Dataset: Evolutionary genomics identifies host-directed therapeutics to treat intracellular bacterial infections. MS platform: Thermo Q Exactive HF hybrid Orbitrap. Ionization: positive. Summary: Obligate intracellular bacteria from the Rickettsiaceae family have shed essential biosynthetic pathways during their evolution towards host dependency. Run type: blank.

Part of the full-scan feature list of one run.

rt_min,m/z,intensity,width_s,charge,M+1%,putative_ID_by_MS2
10.52,919.731,1.1e6,6,-,-,
10.52,301.795,1.0e6,4,-,-,
10.52,856.811,1.0e6,6,-,-,
10.52,571.550,9.2e5,5,-,-,
10.52,459.354,7.0e5,8,1,39,
10.52,852.732,6.9e5,5,-,-,
10.52,892.713,5.8e5,5,1,57,
10.52,796.739,5.1e5,6,-,-,
10.54,822.755,1.1e6,6,1,53,TG 48:1; C51H96O6 [M+NH4]+
10.56,848.770,1.8e6,8,1,52,TG 50:2; C53H98O6 [M+NH4]+
10.57,853.726,6.5e5,7,1,51,
10.60,875.789,6.9e5,9,-,-,
10.62,874.786,1.1e6,10,-,-,
10.63,879.741,4.7e5,9,1,64,
10.81,397.183,5.6e5,22,-,-,
10.84,721.507,5.8e5,21,1,49,
10.94,920.864,9.1e5,7,-,-,C58H114NO6+
10.94,852.792,1.0e6,6,1,29,
10.94,948.886,5.1e5,7,1,26,
10.95,548.504,4.3e6,8,1,42,
10.95,824.770,1.6e6,5,1,63,
10.95,391.284,1.4e6,11,-,-,
10.95,934.879,9.0e5,6,1,72,
10.96,313.143,7.1e5,199,-,-,C19H21O4+
10.96,538.539,5.7e5,9,-,-,
10.97,876.801,1.6e7,6,1,60,TG 52:2; C55H102O6 [M+NH4]+
10.97,850.785,5.6e6,5,1,59,
10.97,663.454,3.0e6,8,1,44,
10.97,680.480,2.5e6,8,1,56,
10.97,960.895,2.1e6,7,1,60,
10.97,946.879,1.9e6,8,1,62,C60H116NO6+
10.97,301.793,1.1e6,3,-,-,
10.97,855.741,1.0e6,7,1,74,
10.97,249.254,8.7e5,9,-,-,
10.97,577.518,5.8e5,7,1,33,
10.97,566.570,5.5e5,9,-,-,
10.97,921.867,5.5e5,7,1,41,
10.97,972.895,4.9e5,8,1,78,
10.97,881.756,3.3e6,6,1,57,
10.97,348.202,2.6e6,213,1,19,
10.97,907.772,8.6e5,7,1,60,
10.97,1337.256,6.9e5,7,-,-,
10.97,986.911,5.5e5,8,1,71,
10.98,369.351,3.4e7,5,1,30,C27H45+
10.98,1333.322,2.7e7,5,1,98,
10.98,1338.276,7.2e6,6,1,92,
10.98,902.817,4.3e6,6,1,70,TG 54:3; C57H104O6 [M+NH4]+
10.98,1026.995,1.1e6,5,1,84,
10.98,235.238,9.9e5,9,1,15,
10.98,419.315,7.1e5,8,-,-,
10.98,674.671,5.3e5,5,-,-,
10.99,675.678,6.5e6,5,1,54,
10.99,1332.316,3.6e6,5,-,-,
10.99,680.633,1.3e6,6,1,55,
10.99,1316.295,9.7e5,5,1,114,
10.99,386.378,6.5e5,5,1,35,
10.99,468.390,5.9e5,152,-,-,
11.00,304.175,7.7e5,23,-,-,
11.06,685.436,4.9e5,66,-,-,
11.33,852.801,5.1e5,6,1,69,
11.34,878.817,1.7e6,7,1,65,TG 52:1; C55H104O6 [M+NH4]+
11.34,883.772,7.6e5,6,1,58,
11.35,904.833,1.6e6,6,1,61,TG 54:2; C57H106O6 [M+NH4]+
11.35,909.788,5.6e5,7,1,64,
11.39,721.507,4.9e5,56,-,-,
11.58,967.900,6.8e5,5,1,60,
11.67,906.848,5.8e5,7,-,-,
11.68,353.157,7.9e5,54,-,-,
12.11,667.691,5.3e5,50,-,-,
12.13,638.656,1.3e6,51,-,-,
12.16,877.805,8.7e5,20,1,78,
12.18,625.644,4.7e5,52,-,-,
12.19,960.895,5.4e5,16,1,70,
12.19,664.587,7.0e5,91,-,-,
12.19,850.785,5.6e5,17,1,58,
12.20,876.801,1.3e6,23,-,-,TG 52:2; C55H102O6 [M+NH4]+
12.21,666.687,1.1e6,48,-,-,
12.21,904.832,5.8e5,21,1,61,
12.21,653.675,4.8e5,49,-,-,
12.23,624.641,1.1e6,51,-,-,
12.23,652.672,9.7e5,51,-,-,
12.25,475.415,5.6e5,43,-,-,
12.32,640.587,7.0e5,76,-,-,C39H78NO5+
12.35,612.557,1.0e6,83,-,-,DG 34:1; C37H70O5 [M+NH4]+
12.35,610.541,8.6e5,131,-,-,
12.35,662.572,5.5e5,97,1,46,C41H76NO5+
12.35,548.504,5.2e6,45,1,36,
12.35,338.342,7.5e5,40,1,27,C22H44NO+
12.36,492.405,9.5e5,49,-,-,
12.36,418.280,9.0e5,47,-,-,
12.37,239.225,6.9e5,42,-,-,
12.37,639.659,6.0e5,51,-,-,
12.37,520.437,5.6e5,45,-,-,
12.40,329.005,7.7e5,117,-,-,
12.40,501.409,5.1e5,36,-,-,
12.40,506.421,6.4e5,47,1,40,
12.41,329.247,7.0e5,32,1,16,
12.42,414.313,5.9e5,56,-,-,
12.42,515.425,5.4e5,37,-,-,
12.42,225.209,8.2e5,37,-,-,
